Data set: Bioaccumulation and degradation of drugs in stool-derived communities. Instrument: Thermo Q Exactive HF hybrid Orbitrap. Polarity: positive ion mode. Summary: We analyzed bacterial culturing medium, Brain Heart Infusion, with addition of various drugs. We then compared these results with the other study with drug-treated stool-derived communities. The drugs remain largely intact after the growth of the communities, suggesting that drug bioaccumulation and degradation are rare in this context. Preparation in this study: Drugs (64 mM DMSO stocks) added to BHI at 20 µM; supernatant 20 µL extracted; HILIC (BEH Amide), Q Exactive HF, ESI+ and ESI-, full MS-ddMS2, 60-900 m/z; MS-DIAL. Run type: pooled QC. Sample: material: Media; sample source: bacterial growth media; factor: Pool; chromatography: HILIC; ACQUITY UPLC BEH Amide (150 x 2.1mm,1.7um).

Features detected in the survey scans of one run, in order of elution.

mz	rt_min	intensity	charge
457.7747	3.01	3.6e5	-
270.1198	3.01	3.0e6	1
266.1788	3.01	2.7e6	2
333.1884	3.01	1.9e6	-
338.5130	3.01	1.7e6	3
388.2920	3.01	1.5e6	-
194.6497	3.01	1.3e6	2
163.1079	3.01	8.0e5	-
349.2076	3.01	6.2e5	-
233.1246	3.01	5.6e5	-
429.2463	3.01	4.8e5	-
459.3294	3.01	4.7e5	-
436.7281	3.01	4.6e5	-
349.2173	3.01	4.6e5	2
376.1463	3.01	4.6e5	-
323.2002	3.01	4.4e5	-
256.6450	3.01	4.3e5	-
445.3135	3.01	3.9e5	-
414.7180	3.01	3.3e5	-
327.6823	3.02	4.5e6	2
377.1305	3.02	3.6e6	1
649.8196	3.02	1.5e6	2
361.1833	3.02	1.4e6	-
467.7412	3.02	1.1e6	2
346.2089	3.02	1.1e6	-
277.1507	3.02	1.0e6	-
473.3449	3.02	8.1e5	-
654.3572	3.02	8.1e5	1
237.1759	3.02	7.4e5	-
287.1773	3.02	6.6e5	2
263.1612	3.02	6.5e5	2
405.2101	3.02	6.2e5	-
409.7349	3.02	6.2e5	-
244.1240	3.02	6.1e5	-
374.2153	3.02	6.0e5	-
434.2376	3.02	5.3e5	-
525.3152	3.02	5.1e5	-
279.6773	3.02	4.9e5	-
258.6789	3.02	4.6e5	-
408.2093	3.02	4.5e5	-
448.2400	3.02	4.2e5	-
294.6894	3.02	4.2e5	-
287.6732	3.02	4.0e5	-
418.2051	3.02	4.0e5	-
206.1270	3.02	3.8e5	-
286.6848	3.02	3.7e5	-
459.2564	3.02	3.7e5	-
342.1413	3.02	3.4e5	-
434.9179	3.02	3.3e5	-
277.1396	3.03	4.8e6	1
333.1773	3.03	4.8e6	1
79.0217	3.03	4.3e6	-
387.7127	3.03	1.9e6	-
199.1316	3.03	1.5e6	2
205.1185	3.03	1.2e6	-
377.2032	3.03	1.1e6	-
215.6480	3.03	1.0e6	-
618.3094	3.03	6.1e5	-
363.1987	3.03	5.4e5	-
238.1552	3.03	3.5e5	-
321.2085	3.03	3.5e5	-
803.3768	3.03	3.4e5	-
262.1400	3.03	5.0e6	1
397.2561	3.03	4.7e6	1
591.2941	3.03	4.2e6	2
289.1620	3.03	3.9e6	1
290.1461	3.03	3.4e6	-
335.1928	3.03	1.5e6	-
404.2271	3.03	1.4e6	2
295.1502	3.03	1.4e6	1
376.2193	3.03	1.3e6	-
325.1477	3.03	1.2e6	2
201.6449	3.03	1.2e6	2
271.1039	3.03	1.2e6	-
551.2314	3.03	1.1e6	1
332.1931	3.03	9.3e5	-
526.7732	3.03	8.8e5	2
360.1988	3.03	8.0e5	-
402.2827	3.03	7.7e5	-
414.2167	3.03	7.4e5	-
213.2075	3.03	6.5e5	-
383.2404	3.03	6.5e5	-
252.1693	3.03	5.7e5	-
489.1150	3.03	5.6e5	-
272.6822	3.03	5.2e5	-
307.2054	3.03	4.8e5	-
650.8220	3.03	4.7e5	-
298.6849	3.03	3.9e5	-
325.1667	3.03	3.6e5	-
542.7732	3.03	3.4e5	-
434.2230	3.03	3.3e5	-
404.2141	3.04	4.0e6	1
517.3349	3.04	2.9e6	1
518.2654	3.04	2.2e6	2
374.2764	3.04	1.4e6	1
380.2029	3.04	1.2e6	-
432.2203	3.04	9.1e5	-
252.1626	3.04	7.4e5	2
237.1635	3.04	7.3e5	-
319.1727	3.04	6.4e5	-
273.1736	3.04	6.3e5	-
391.1938	3.04	6.2e5	-
309.6948	3.04	4.3e5	-
390.2104	3.04	4.0e5	-
259.1710	3.05	4.7e6	2
362.2036	3.05	2.0e6	-
363.1878	3.05	1.3e6	-
266.1661	3.05	1.0e6	2
187.6418	3.05	7.8e5	-
391.1821	3.05	5.4e5	-
410.2138	3.05	5.2e5	-
146.1653	3.05	4.7e5	-
476.7108	3.05	3.7e5	-
623.2158	3.05	3.5e5	-
265.6744	3.05	3.4e5	-
390.1986	3.05	1.3e6	-
173.1342	3.05	1.0e6	-
518.2469	3.05	6.4e5	1
238.1657	3.05	5.5e5	-
377.1669	3.05	4.7e5	-
551.1949	3.05	4.5e5	-
401.2630	3.05	4.3e5	-
515.2636	3.05	3.6e5	2
388.7126	3.05	3.3e5	-
349.1721	3.06	2.1e6	1
491.7883	3.06	1.8e6	2
259.6275	3.06	1.3e6	2
293.1358	3.06	4.7e5	-
300.1976	3.06	4.5e5	2
366.1873	3.06	3.3e5	-
328.1944	3.07	7.1e5	3
420.7147	3.07	6.2e5	2
285.1755	3.07	5.8e5	-
401.8954	3.07	5.3e5	3
156.5927	3.07	5.0e5	-
200.6371	3.07	4.6e5	-
587.3098	3.07	3.8e5	-
484.7806	3.07	3.4e5	2
380.2171	3.08	7.3e5	2
151.0354	3.08	5.6e5	-
142.5896	3.08	5.5e5	-
373.1779	3.08	3.5e5	-
187.6293	3.08	6.7e5	-
201.6324	3.08	4.1e5	-
475.7388	3.08	3.4e5	-
477.7725	3.09	3.9e5	2
284.1720	3.10	4.3e6	-
352.1177	3.10	9.0e5	-
152.1107	3.10	5.9e5	-
216.6321	3.10	3.9e5	-
173.6262	3.10	3.8e5	2
374.2513	3.10	3.4e5	-
166.1138	3.11	1.0e6	2
312.1781	3.11	4.6e5	1
346.2452	3.11	4.3e5	-
275.2080	3.11	2.4e6	1
303.2141	3.11	1.9e6	1
266.6582	3.11	1.0e6	2
412.2306	3.11	5.4e5	-
357.6936	3.12	7.4e5	2
532.3094	3.12	4.4e5	1
118.0654	3.13	1.6e6	-
322.1748	3.15	4.9e5	2
426.2229	3.15	4.1e5	2
390.7046	3.16	7.5e5	2
118.0654	3.17	1.9e6	-
120.0810	3.17	1.3e6	-
146.1653	3.17	2.1e6	-
107.0705	3.17	6.5e5	-
72.0813	3.19	2.0e6	-
203.2232	3.19	4.2e5	-
90.0554	3.20	4.1e6	-
84.0812	3.24	6.6e5	-
72.0813	3.25	1.8e6	-
86.0605	3.25	1.2e6	-
90.0554	3.27	3.8e6	-
118.0654	3.27	2.1e6	-
167.0129	3.27	8.7e5	1
214.1007	3.27	3.5e5	-
125.9865	3.27	1.1e6	-
86.0605	3.29	1.5e6	1
84.9601	3.29	3.4e5	-
100.0763	3.31	1.2e6	-
95.0495	3.31	6.9e5	1
214.1016	3.31	4.0e5	-
90.0554	3.33	4.3e6	-
118.0654	3.33	2.4e6	-
426.2231	3.33	3.8e5	1
60.0450	3.34	1.2e6	1
242.9827	3.36	3.4e5	-
72.0813	3.37	1.9e6	-
102.0553	3.37	8.8e5	-
144.0656	3.38	5.1e5	-
114.0916	3.39	1.3e6	-
61.0402	3.39	7.4e5	-
214.0802	3.39	4.4e5	-
86.0605	3.40	1.5e6	-
72.0813	3.40	2.0e6	-
74.0606	3.40	6.3e5	-
60.0450	3.41	1.1e6	-
118.0654	3.42	2.3e6	-
90.0554	3.43	4.1e6	-
74.0970	3.43	1.6e6	-
86.0605	3.43	1.3e6	-
107.0706	3.43	8.7e5	-
214.1015	3.43	3.7e5	-
120.0810	3.45	1.1e6	-
88.1125	3.45	5.7e5	-
60.0450	3.47	1.2e6	-
90.0554	3.48	3.9e6	-
114.0916	3.50	1.2e6	-
86.0605	3.51	1.2e6	-
120.0810	3.52	1.2e6	-
125.0711	3.52	6.6e5	-
72.0813	3.53	2.0e6	-
100.0760	3.53	1.2e6	-
107.0706	3.56	8.7e5	-
60.0451	3.57	1.1e6	-
100.0761	3.59	1.2e6	-
118.0654	3.61	2.0e6	-
537.5359	3.62	5.2e5	1
60.0450	3.64	1.3e6	-
102.1281	3.64	1.1e6	-
166.0974	3.64	4.1e5	-
90.0554	3.65	3.6e6	-
72.0813	3.65	1.8e6	-
680.4808	3.65	4.3e5	-
120.0810	3.68	1.1e6	-
60.0450	3.70	1.6e6	-
72.0813	3.71	1.8e6	-
90.0554	3.72	3.8e6	-
60.0450	3.74	1.7e6	-
102.1281	3.76	1.3e6	-
79.0217	3.77	4.3e6	-
124.0871	3.77	9.9e5	-
